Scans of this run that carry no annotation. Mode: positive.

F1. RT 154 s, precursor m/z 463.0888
(81.031 | 28)
(86.056 | 24)
(112.049 | 61)
(112.078 | 13)
(136.060 | 100)
(189.086 | 13)
(216.086 | 12)
(332.992 | 13)
(385.653 | 12)
(392.180 | 11)

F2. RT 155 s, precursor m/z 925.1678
(112.051 | 15)
(126.065 | 15)
(171.015 | 14)
(332.075 | 14)
(334.216 | 13)
(370.070 | 16)
(568.799 | 12)
(637.121 | 14)
(922.009 | 100)
(923.016 | 52)

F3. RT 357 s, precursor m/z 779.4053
(110.106 | 10)
(141.070 | 11)
(223.090 | 12)
(303.229 | 100)
(304.234 | 24)
(314.870 | 11)
(323.800 | 10)
(437.200 | 20)
(438.201 | 22)
(445.164 | 12)

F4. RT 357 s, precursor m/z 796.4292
(135.077 | 10)
(209.776 | 9)
(303.229 | 100)
(304.233 | 12)
(305.231 | 17)
(341.138 | 12)
(383.194 | 10)
(393.307 | 9)
(437.194 | 12)
(438.198 | 10)

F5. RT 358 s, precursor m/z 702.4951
(286.338 | 7)
(288.290 | 100)
(288.356 | 7)
(289.191 | 7)
(289.291 | 45)
(290.294 | 11)
(303.230 | 13)
(326.880 | 7)
(379.251 | 10)
(438.192 | 9)

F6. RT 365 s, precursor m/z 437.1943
(79.048 | 9)
(82.071 | 10)
(121.082 | 9)
(123.081 | 10)
(233.159 | 12)
(270.083 | 9)
(299.266 | 15)
(303.118 | 10)
(435.167 | 9)
(437.194 | 100)

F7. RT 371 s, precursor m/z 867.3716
(135.001 | 3)
(313.273 | 5)
(354.173 | 4)
(362.909 | 4)
(437.190 | 13)
(453.167 | 100)
(453.235 | 4)
(454.172 | 23)
(454.289 | 5)
(455.171 | 11)

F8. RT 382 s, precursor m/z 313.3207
(88.073 | 79)
(96.082 | 49)
(106.081 | 49)
(109.101 | 49)
(123.079 | 70)
(123.112 | 49)
(151.110 | 50)
(159.128 | 52)
(268.267 | 78)
(298.313 | 100)

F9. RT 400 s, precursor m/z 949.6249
(104.108 | 14)
(184.072 | 39)
(316.326 | 12)
(461.367 | 12)
(496.339 | 100)
(497.341 | 53)
(498.252 | 40)
(498.347 | 22)
(518.322 | 14)
(854.670 | 14)

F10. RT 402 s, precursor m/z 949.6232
(104.103 | 18)
(164.937 | 11)
(469.446 | 8)
(482.154 | 12)
(496.341 | 100)
(497.344 | 19)
(498.347 | 11)
(518.325 | 11)
(519.317 | 13)
(748.616 | 10)

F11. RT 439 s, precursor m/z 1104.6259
(341.310 | 19)
(465.354 | 15)
(483.333 | 21)
(504.305 | 100)
(505.308 | 26)
(524.364 | 23)
(526.285 | 15)
(546.348 | 17)
(606.569 | 17)
(623.320 | 31)

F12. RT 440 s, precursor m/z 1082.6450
(181.116 | 16)
(341.305 | 23)
(342.318 | 16)
(464.323 | 15)
(482.323 | 100)
(483.334 | 21)
(504.311 | 68)
(505.321 | 22)
(524.370 | 22)
(784.563 | 22)

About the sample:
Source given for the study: Pseudomonas aeruginosa group
Instrument: maXis
Health: cystic fibrosis
Setting: pH 5.5
Material: sputum culture in artificial CF medium
Project: WinCF pH Experiments
Accession: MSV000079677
